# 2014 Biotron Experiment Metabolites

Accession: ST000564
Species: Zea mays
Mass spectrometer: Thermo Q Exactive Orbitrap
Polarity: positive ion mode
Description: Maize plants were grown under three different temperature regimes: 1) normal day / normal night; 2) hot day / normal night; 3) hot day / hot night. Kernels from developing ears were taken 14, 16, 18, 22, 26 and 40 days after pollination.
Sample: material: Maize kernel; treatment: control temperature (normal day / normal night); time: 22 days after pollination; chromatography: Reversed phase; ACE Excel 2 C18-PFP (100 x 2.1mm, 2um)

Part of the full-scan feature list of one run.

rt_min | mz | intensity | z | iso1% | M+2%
9.80 | 70.0131 | 2.8e5 | - | - | -
9.80 | 198.1488 | 2.2e5 | - | - | -
9.80 | 73.5324 | 1.3e5 | - | - | -
9.80 | 220.1309 | 4.5e5 | 1 | 16 | -
9.81 | 83.5176 | 1.4e5 | - | - | -
9.82 | 102.0615 | 3.0e5 | - | - | -
9.82 | 156.0680 | 8.8e4 | - | - | -
9.82 | 102.0459 | 2.6e5 | - | - | -
9.83 | 102.0069 | 2.8e5 | - | - | -
9.83 | 70.0132 | 2.4e5 | - | - | -
9.83 | 411.0818 | 1.1e5 | - | - | -
9.84 | 147.0624 | 4.8e5 | - | - | -
9.86 | 70.0132 | 2.8e5 | - | - | -
9.87 | 102.0068 | 2.8e5 | - | - | -
9.87 | 89.5072 | 1.0e6 | - | - | -
9.87 | 167.5758 | 3.1e5 | - | - | -
9.87 | 83.5176 | 1.5e5 | - | - | -
9.88 | 167.1180 | 2.1e5 | - | - | -
9.88 | 233.0786 | 8.1e5 | 1 | 14 | -
9.88 | 211.0966 | 1.3e5 | - | - | -
9.88 | 123.5465 | 1.0e5 | - | - | -
9.89 | 149.0600 | 1.4e5 | - | - | -
9.89 | 166.0522 | 1.2e5 | - | - | -
9.89 | 112.5202 | 9.1e4 | - | - | -
9.90 | 70.0132 | 3.0e5 | - | - | -
9.90 | 82.0197 | 9.3e4 | - | - | -
9.91 | 95.0446 | 3.5e5 | - | - | -
9.91 | 102.0119 | 1.1e5 | - | - | -
9.92 | 82.0228 | 3.5e5 | - | - | -
9.92 | 463.1846 | 1.4e5 | - | - | -
9.93 | 89.5072 | 1.1e6 | - | - | -
9.93 | 113.0363 | 1.9e5 | - | - | -
9.93 | 73.5324 | 1.5e5 | - | - | -
9.93 | 82.0198 | 8.7e4 | - | - | -
9.94 | 102.0072 | 2.9e5 | - | - | -
9.94 | 102.0563 | 9.8e4 | - | - | -
9.94 | 91.0281 | 4.4e5 | - | - | -
9.95 | 123.5507 | 1.1e5 | - | - | -
9.95 | 91.0250 | 8.1e4 | - | - | -
9.96 | 70.0132 | 2.9e5 | - | - | -
9.96 | 99.0145 | 1.2e5 | - | - | -
9.97 | 176.0708 | 6.5e5 | 1 | 11 | -
9.97 | 130.0653 | 9.7e4 | - | - | -
9.97 | 162.0678 | 8.6e4 | - | - | -
9.98 | 91.0282 | 4.7e5 | - | - | -
10.00 | 83.5176 | 1.3e5 | - | - | -
10.00 | 73.5324 | 1.4e5 | - | - | -
10.00 | 225.0757 | 9.9e4 | - | - | -
10.00 | 113.1079 | 9.8e4 | - | - | -
10.01 | 99.0560 | 7.6e5 | - | - | -
10.01 | 82.0229 | 3.9e5 | - | - | -
10.01 | 433.1742 | 1.3e5 | 1 | 28 | -
10.01 | 207.0652 | 1.2e5 | - | - | -
10.01 | 70.0132 | 2.7e5 | - | - | -
10.01 | 106.0294 | 1.7e5 | - | - | -
10.04 | 89.5072 | 1.0e6 | - | - | -
10.04 | 122.5123 | 8.3e4 | - | - | -
10.05 | 102.0457 | 3.5e5 | - | - | -
10.05 | 122.5623 | 8.8e4 | - | - | -
10.05 | 91.0282 | 4.7e5 | - | - | -
10.05 | 103.5334 | 9.7e4 | - | - | -
10.06 | 90.0089 | 8.7e4 | - | - | -
10.07 | 152.0166 | 1.0e5 | - | - | -
10.08 | 102.0069 | 2.8e5 | - | - | -
10.08 | 463.1849 | 1.6e5 | 1 | 31 | -
10.08 | 83.5176 | 1.2e5 | - | - | -
10.09 | 91.0282 | 4.7e5 | - | - | -
10.09 | 102.0120 | 1.2e5 | - | - | -
10.11 | 99.0145 | 1.1e5 | - | - | -
10.11 | 102.0563 | 1.1e5 | - | - | -
10.12 | 222.1467 | 4.6e5 | 1 | 13 | -
10.12 | 112.5202 | 9.5e4 | - | - | -
10.12 | 89.5072 | 9.4e5 | - | - | -
10.12 | 70.0132 | 2.6e5 | - | - | -
10.13 | 154.0135 | 2.0e5 | 2 | 14 | -
10.13 | 264.1572 | 1.6e5 | 1 | 16 | -
10.14 | 102.0231 | 2.5e5 | - | - | -
10.15 | 230.1751 | 2.3e5 | 1 | 15 | -
10.15 | 73.5324 | 1.3e5 | - | - | -
10.15 | 252.1570 | 7.9e4 | - | - | -
10.16 | 212.1647 | 1.2e5 | - | - | -
10.17 | 200.1649 | 3.9e5 | - | - | -
10.17 | 169.1226 | 1.3e5 | - | - | -
10.18 | 89.5072 | 1.0e6 | - | - | -
10.18 | 70.0132 | 2.7e5 | - | - | -
10.18 | 145.0650 | 8.8e4 | - | - | -
10.18 | 99.0145 | 1.2e5 | - | - | -
10.19 | 216.1961 | 1.9e5 | - | - | -
10.19 | 95.0447 | 3.4e5 | - | - | -
10.19 | 151.1119 | 1.2e5 | - | - | -
10.20 | 82.0229 | 3.7e5 | - | - | -
10.20 | 238.1780 | 1.3e5 | - | - | -
10.20 | 83.5176 | 1.2e5 | - | - | -
10.21 | 102.0458 | 3.0e5 | - | - | -
10.21 | 122.5624 | 8.0e4 | - | - | -
10.23 | 195.1381 | 3.5e5 | 1 | 16 | -
10.23 | 135.1170 | 8.6e4 | - | - | -
10.23 | 70.0132 | 3.0e5 | - | - | -
10.24 | 89.5072 | 9.9e5 | - | - | -
10.24 | 111.5196 | 1.7e5 | - | - | -
10.24 | 112.5201 | 9.1e4 | - | - | -
10.26 | 315.1133 | 8.7e4 | - | - | -
10.27 | 91.0282 | 4.2e5 | - | - | -
10.27 | 249.1165 | 7.9e4 | - | - | -
10.28 | 102.0130 | 1.2e5 | - | - | -
10.28 | 502.2389 | 8.3e4 | - | - | -
10.28 | 480.2576 | 1.0e6 | 1 | 29 | 5
10.28 | 308.2224 | 8.4e5 | 1 | 20 | -
10.28 | 458.2747 | 6.2e5 | 1 | 29 | 5
10.28 | 289.6415 | 4.4e5 | 2 | 30 | -
10.28 | 102.0608 | 2.2e5 | - | - | -
10.28 | 475.3012 | 1.9e5 | 1 | 24 | -
10.28 | 113.0363 | 1.7e5 | - | - | -
10.28 | 112.5201 | 8.3e4 | - | - | -
10.29 | 248.6145 | 3.8e5 | - | - | -
10.29 | 153.0624 | 1.5e5 | - | - | -
10.29 | 219.1468 | 1.0e5 | - | - | -
10.29 | 82.0198 | 8.6e4 | - | - | -
10.30 | 123.5466 | 9.5e4 | - | - | -
10.31 | 70.0132 | 2.3e5 | - | - | -
10.31 | 73.5324 | 1.4e5 | - | - | -
10.31 | 156.0860 | 1.3e5 | - | - | -
10.31 | 83.5176 | 1.3e5 | - | - | -
10.32 | 191.1644 | 7.0e5 | 1 | 11 | -
10.32 | 115.1121 | 1.1e5 | - | - | -
10.32 | 102.0561 | 1.0e5 | - | - | -
10.32 | 102.0617 | 2.7e5 | - | - | -
10.32 | 102.0119 | 1.1e5 | - | - | -
10.33 | 73.5324 | 1.1e5 | - | - | -
10.33 | 99.0143 | 9.3e4 | - | - | -
10.35 | 102.0455 | 3.1e5 | - | - | -
10.35 | 70.0132 | 2.5e5 | - | - | -
10.36 | 99.0560 | 7.1e5 | - | - | -
10.37 | 82.0227 | 3.3e5 | - | - | -
10.37 | 83.5174 | 1.0e5 | - | - | -
10.37 | 89.5072 | 9.3e5 | - | - | -
10.37 | 164.0382 | 1.0e5 | - | - | -
10.37 | 143.1069 | 8.7e4 | - | - | -
10.38 | 94.5463 | 2.7e5 | - | - | -
10.38 | 123.5507 | 1.2e5 | - | - | -
10.39 | 209.0428 | 8.1e4 | - | - | -
10.40 | 142.9484 | 8.2e4 | - | - | -
10.41 | 89.5072 | 9.3e5 | - | - | -
10.41 | 83.5176 | 1.3e5 | - | - | -
10.41 | 102.0126 | 1.1e5 | - | - | -
10.41 | 102.0133 | 1.0e5 | - | - | -
10.41 | 308.0914 | 8.8e4 | - | - | -
10.42 | 495.1771 | 2.4e5 | 1 | 27 | -
10.42 | 287.5786 | 1.4e5 | 2 | 35 | -
10.42 | 102.0610 | 2.2e5 | - | - | -
10.42 | 517.1585 | 1.4e5 | 1 | 28 | -
10.42 | 512.2043 | 9.2e4 | 1 | 36 | -
10.42 | 112.5201 | 9.0e4 | - | - | -
10.43 | 99.0145 | 1.1e5 | - | - | -
10.43 | 132.0354 | 8.6e4 | - | - | -
10.43 | 102.0620 | 2.8e5 | - | - | -
10.44 | 82.0229 | 3.5e5 | - | - | -
10.45 | 122.5623 | 7.9e4 | - | - | -
10.46 | 89.5072 | 9.1e5 | - | - | -
10.46 | 123.0463 | 3.2e5 | - | - | -
10.46 | 70.0132 | 2.6e5 | - | - | -
10.46 | 123.5466 | 1.1e5 | - | - | -
10.46 | 122.5113 | 8.2e4 | - | - | -
10.47 | 73.5324 | 1.3e5 | - | - | -
10.47 | 82.0198 | 8.6e4 | - | - | -
10.47 | 112.5202 | 8.2e4 | - | - | -
10.48 | 99.0560 | 7.5e5 | - | - | -
10.48 | 113.0362 | 1.3e5 | - | - | -
10.48 | 83.5175 | 1.2e5 | - | - | -
10.49 | 234.1465 | 1.7e5 | 1 | 17 | -
10.49 | 212.1647 | 1.1e5 | - | - | -
10.50 | 251.1618 | 2.2e5 | 1 | 15 | -
10.50 | 89.5072 | 1.0e6 | - | - | -
10.50 | 123.5506 | 9.7e4 | - | - | -
10.51 | 211.1694 | 1.0e5 | - | - | -
10.51 | 123.5466 | 1.1e5 | - | - | -
10.51 | 175.0939 | 8.3e4 | - | - | -
10.52 | 73.5324 | 1.3e5 | - | - | -
10.52 | 83.5175 | 1.2e5 | - | - | -
10.52 | 193.1589 | 1.1e5 | - | - | -
10.52 | 70.0132 | 2.5e5 | - | - | -
10.53 | 122.5439 | 8.3e4 | - | - | -
10.54 | 90.5075 | 1.4e5 | - | - | -
10.54 | 112.5202 | 8.0e4 | - | - | -
10.55 | 73.5324 | 1.3e5 | - | - | -
10.55 | 169.0756 | 8.4e4 | - | - | -
10.56 | 113.0363 | 1.7e5 | - | - | -
10.56 | 83.5176 | 1.3e5 | - | - | -
10.58 | 89.5073 | 9.5e5 | - | - | -
10.58 | 102.0234 | 3.5e5 | - | - | -
10.58 | 70.0132 | 2.5e5 | - | - | -
10.58 | 122.5330 | 9.6e4 | - | - | -
10.58 | 99.0145 | 8.9e4 | - | - | -
10.58 | 91.0283 | 4.3e5 | - | - | -
10.58 | 109.5246 | 8.3e4 | - | - | -
10.59 | 102.0062 | 1.7e5 | - | - | -
10.59 | 102.0072 | 2.8e5 | - | - | -
10.59 | 102.0747 | 7.7e4 | - | - | -
10.60 | 82.0198 | 8.0e4 | - | - | -
10.61 | 89.5073 | 9.2e5 | - | - | -
10.61 | 112.5201 | 8.0e4 | - | - | -
10.61 | 132.0354 | 8.4e4 | - | - | -
10.63 | 82.0229 | 3.2e5 | - | - | -
10.63 | 73.5324 | 1.2e5 | - | - | -
10.64 | 70.0132 | 2.4e5 | - | - | -
10.64 | 136.0219 | 1.7e5 | - | - | -
10.64 | 353.2303 | 1.3e5 | 1 | 22 | -
10.64 | 226.1277 | 9.8e4 | 2 | 32 | -
10.65 | 124.5440 | 4.7e5 | - | - | -
10.65 | 295.2267 | 9.6e4 | - | - | -
10.65 | 205.6145 | 2.1e5 | - | - | -
10.65 | 287.5786 | 8.1e4 | - | - | -
10.66 | 83.5176 | 1.4e5 | - | - | -
10.66 | 350.2302 | 8.4e4 | - | - | -
10.67 | 73.5324 | 1.2e5 | - | - | -
10.67 | 99.0145 | 1.0e5 | - | - | -
10.68 | 82.0229 | 3.5e5 | - | - | -
10.68 | 121.0654 | 9.7e4 | - | - | -
10.68 | 102.0561 | 9.2e4 | - | - | -
10.68 | 155.1070 | 9.1e4 | - | - | -
10.68 | 102.0621 | 2.7e5 | - | - | -
10.68 | 73.5325 | 1.1e5 | - | - | -
10.69 | 266.1726 | 2.7e5 | 1 | 17 | -
10.69 | 102.0232 | 2.6e5 | - | - | -
10.69 | 102.0747 | 8.9e4 | - | - | -
10.69 | 244.1908 | 1.1e6 | 1 | 14 | -
10.69 | 226.1801 | 4.6e5 | 1 | 15 | -
10.69 | 102.0458 | 2.5e5 | - | - | -
10.69 | 182.5993 | 1.5e5 | 2 | 27 | -
10.70 | 89.5073 | 8.5e5 | - | - | -
10.70 | 113.0363 | 1.7e5 | - | - | -
10.70 | 102.0607 | 1.8e5 | - | - | -
10.72 | 427.2670 | 3.1e5 | 1 | 22 | -
10.72 | 70.0132 | 2.2e5 | - | - | -
10.72 | 83.5177 | 1.3e5 | - | - | -
10.72 | 112.5202 | 7.8e4 | - | - | -
10.73 | 73.5324 | 1.1e5 | - | - | -
10.74 | 99.0146 | 9.7e4 | - | - | -
10.74 | 227.1643 | 9.3e4 | - | - | -
10.77 | 123.5456 | 1.4e5 | - | - | -
10.77 | 123.5507 | 1.2e5 | - | - | -
10.77 | 73.5325 | 1.1e5 | - | - | -
10.77 | 194.1183 | 8.7e4 | - | - | -
10.77 | 130.5221 | 1.0e5 | - | - | -
10.78 | 102.0456 | 2.4e5 | - | - | -
10.78 | 89.5073 | 9.0e5 | - | - | -
10.78 | 70.0132 | 2.4e5 | - | - | -
10.78 | 102.0126 | 1.0e5 | - | - | -
10.79 | 73.5324 | 1.3e5 | - | - | -
10.82 | 109.0425 | 1.1e5 | - | - | -
10.82 | 82.0199 | 9.1e4 | - | - | -
10.82 | 288.9219 | 1.2e5 | - | - | -
10.83 | 214.1803 | 3.5e5 | - | - | -
10.83 | 70.0132 | 2.0e5 | - | - | -
10.83 | 122.5327 | 9.3e4 | - | - | -
10.84 | 102.0745 | 8.5e4 | - | - | -
10.85 | 131.5528 | 3.1e5 | - | - | -
10.85 | 83.5176 | 1.1e5 | - | - | -
10.85 | 120.0450 | 7.9e4 | - | - | -
10.86 | 236.1621 | 3.8e5 | 1 | 14 | -
10.86 | 91.0282 | 3.7e5 | - | - | -
10.87 | 89.5072 | 8.1e5 | - | - | -
10.87 | 82.0229 | 3.6e5 | - | - | -
10.88 | 102.0608 | 1.6e5 | - | - | -
10.88 | 102.0555 | 8.5e4 | - | - | -
10.88 | 102.0619 | 2.7e5 | - | - | -
10.89 | 102.0072 | 2.7e5 | - | - | -
10.89 | 73.5325 | 1.1e5 | - | - | -
10.90 | 82.0229 | 3.1e5 | - | - | -
10.90 | 102.0082 | 2.0e5 | - | - | -
10.90 | 83.5176 | 1.1e5 | - | - | -
10.90 | 139.1120 | 9.0e4 | - | - | -
10.91 | 265.2163 | 9.3e4 | - | - | -
10.92 | 326.2324 | 1.8e5 | 1 | 17 | -
10.92 | 102.0745 | 8.7e4 | - | - | -
10.93 | 94.5463 | 2.7e5 | - | - | -
10.93 | 94.5475 | 1.9e5 | - | - | -
10.93 | 89.5072 | 8.0e5 | - | - | -
10.95 | 233.1624 | 1.1e5 | - | - | -
10.95 | 70.0132 | 2.2e5 | - | - | -
10.97 | 99.0145 | 9.5e4 | - | - | -
10.98 | 89.5073 | 8.5e5 | - | - | -
10.99 | 91.0282 | 3.4e5 | - | - | -
10.99 | 193.9738 | 5.0e5 | - | - | -
11.00 | 70.0132 | 2.0e5 | - | - | -
11.00 | 160.0703 | 1.1e5 | - | - | -
11.00 | 102.0561 | 7.9e4 | - | - | -
11.01 | 187.1265 | 1.1e5 | - | - | -
11.01 | 73.5324 | 1.1e5 | - | - | -
11.01 | 180.5837 | 7.9e4 | - | - | -
11.03 | 123.5466 | 1.1e5 | - | - | -
11.04 | 99.0144 | 8.5e4 | - | - | -
11.04 | 112.5202 | 8.2e4 | - | - | -
11.05 | 110.5224 | 7.9e5 | - | - | -
11.05 | 91.0282 | 3.3e5 | - | - | -
11.05 | 123.5507 | 9.8e4 | - | - | -
11.05 | 73.5324 | 1.3e5 | - | - | -
11.06 | 125.0964 | 1.2e5 | - | - | -
11.07 | 163.1120 | 3.6e5 | 1 | 11 | -
11.07 | 331.2485 | 2.9e5 | 1 | 21 | -
11.08 | 102.0456 | 2.4e5 | - | - | -
11.08 | 102.0615 | 2.4e5 | - | - | -
11.08 | 295.2268 | 1.6e5 | 1 | 25 | -
11.08 | 83.5176 | 9.5e4 | - | - | -
11.09 | 91.0282 | 3.1e5 | - | - | -
11.09 | 82.0228 | 2.8e5 | - | - | -
11.09 | 102.0564 | 8.6e4 | - | - | -
11.10 | 89.5073 | 7.9e5 | - | - | -
11.10 | 102.0619 | 2.4e5 | - | - | -
11.10 | 102.0232 | 2.1e5 | - | - | -
11.11 | 226.1802 | 1.2e5 | - | - | -
11.11 | 102.0557 | 9.1e4 | - | - | -
11.11 | 248.1621 | 1.8e5 | - | - | -
11.11 | 102.0746 | 1.2e5 | - | - | -
11.12 | 305.2090 | 3.1e5 | 1 | 21 | -
11.12 | 90.5075 | 1.4e5 | - | - | -
11.13 | 73.5324 | 1.1e5 | - | - | -
11.13 | 123.5468 | 9.9e4 | - | - | -
11.14 | 89.5072 | 7.8e5 | - | - | -
11.14 | 99.0144 | 8.4e4 | - | - | -
11.15 | 82.0228 | 2.9e5 | - | - | -
11.15 | 123.5507 | 1.0e5 | - | - | -
11.16 | 73.5323 | 1.1e5 | - | - | -
11.16 | 83.5176 | 1.1e5 | - | - | -
11.17 | 239.1277 | 8.2e4 | - | - | -
11.17 | 261.1096 | 4.2e5 | 1 | 13 | -
11.18 | 205.6145 | 9.6e4 | 2 | 29 | -
11.18 | 226.1275 | 2.7e5 | - | - | -
11.19 | 327.1411 | 1.1e5 | - | - | -
11.19 | 331.2482 | 5.1e5 | 1 | 21 | -
11.19 | 353.2302 | 3.0e5 | 1 | 22 | -
11.20 | 73.5324 | 1.1e5 | - | - | -
11.20 | 427.2669 | 3.4e5 | 1 | 24 | -
11.20 | 313.2371 | 9.4e4 | - | - | -
11.21 | 70.0132 | 1.9e5 | - | - | -
11.21 | 113.0364 | 1.5e5 | - | - | -
11.22 | 211.1330 | 7.8e4 | - | - | -
11.22 | 192.1386 | 1.3e5 | - | - | -
11.22 | 83.5176 | 1.0e5 | - | - | -
11.23 | 195.1747 | 1.2e6 | 1 | 13 | -
11.23 | 89.5072 | 7.3e5 | - | - | -
11.23 | 177.1639 | 5.4e5 | 1 | 15 | -
11.23 | 167.0963 | 1.9e5 | 2 | 26 | -
11.23 | 235.1667 | 8.8e4 | - | - | -
11.23 | 213.1848 | 1.0e5 | - | - | -
11.23 | 158.0912 | 7.9e4 | - | - | -
11.24 | 334.2350 | 1.8e5 | - | - | -
11.24 | 199.1694 | 8.4e4 | - | - | -
11.24 | 132.0354 | 1.0e5 | - | - | -
11.24 | 99.0145 | 7.9e4 | - | - | -
11.25 | 123.5466 | 1.2e5 | - | - | -
11.26 | 163.1121 | 3.1e5 | 1 | 12 | -
11.26 | 70.0132 | 2.1e5 | - | - | -
11.26 | 82.0228 | 2.6e5 | - | - | -
11.26 | 311.2217 | 7.7e4 | - | - | -
11.29 | 102.0622 | 1.8e5 | - | - | -
11.29 | 102.0120 | 8.2e4 | - | - | -
11.31 | 90.5074 | 1.2e5 | - | - | -
11.33 | 82.0229 | 2.5e5 | - | - | -
11.34 | 90.5074 | 1.2e5 | - | - | -
11.35 | 303.0870 | 1.8e5 | - | - | -
11.35 | 73.5324 | 1.0e5 | - | - | -
11.35 | 99.0144 | 8.0e4 | - | - | -
11.36 | 112.5202 | 8.9e4 | - | - | -
11.37 | 90.5075 | 1.0e5 | - | - | -
11.37 | 132.0356 | 7.8e4 | - | - | -
11.38 | 70.0133 | 2.0e5 | - | - | -
11.38 | 119.0820 | 1.0e5 | - | - | -
11.40 | 114.5589 | 1.4e5 | - | - | -
11.41 | 70.0133 | 2.0e5 | - | - | -
11.41 | 83.5177 | 1.1e5 | - | - | -
11.41 | 215.1643 | 1.1e5 | - | - | -
11.41 | 110.5225 | 7.7e5 | - | - | -
11.41 | 73.5325 | 1.1e5 | - | - | -
11.42 | 89.5073 | 6.5e5 | - | - | -
11.43 | 83.0610 | 2.1e5 | - | - | -
11.44 | 90.5074 | 1.3e5 | - | - | -
11.44 | 70.0133 | 1.9e5 | - | - | -
11.45 | 352.2459 | 9.1e4 | - | - | -
11.45 | 89.5073 | 7.6e5 | - | - | -
11.45 | 82.0229 | 2.6e5 | - | - | -
11.46 | 122.5113 | 7.7e4 | - | - | -
11.48 | 89.5073 | 7.0e5 | - | - | -
11.48 | 91.0284 | 2.7e5 | - | - | -
11.48 | 110.5226 | 7.0e5 | - | - | -
11.49 | 228.1965 | 1.3e6 | - | - | -
11.49 | 250.1780 | 1.1e6 | 1 | 14 | -
11.49 | 158.1544 | 3.5e5 | 1 | 10 | -
11.49 | 73.5325 | 1.1e5 | - | - | -
11.50 | 229.1994 | 1.7e5 | - | - | -
11.51 | 247.1788 | 1.9e5 | - | - | -
11.51 | 90.5075 | 1.3e5 | - | - | -
11.51 | 132.0356 | 8.8e4 | - | - | -
11.52 | 82.0229 | 2.6e5 | - | - | -
11.53 | 186.1859 | 5.1e5 | - | - | -
11.53 | 225.1967 | 1.7e5 | 1 | 14 | -
11.53 | 223.0971 | 8.0e4 | - | - | -
11.54 | 91.0283 | 2.7e5 | - | - | -
11.56 | 89.5074 | 6.7e5 | - | - | -
11.56 | 102.0075 | 2.1e5 | - | - | -
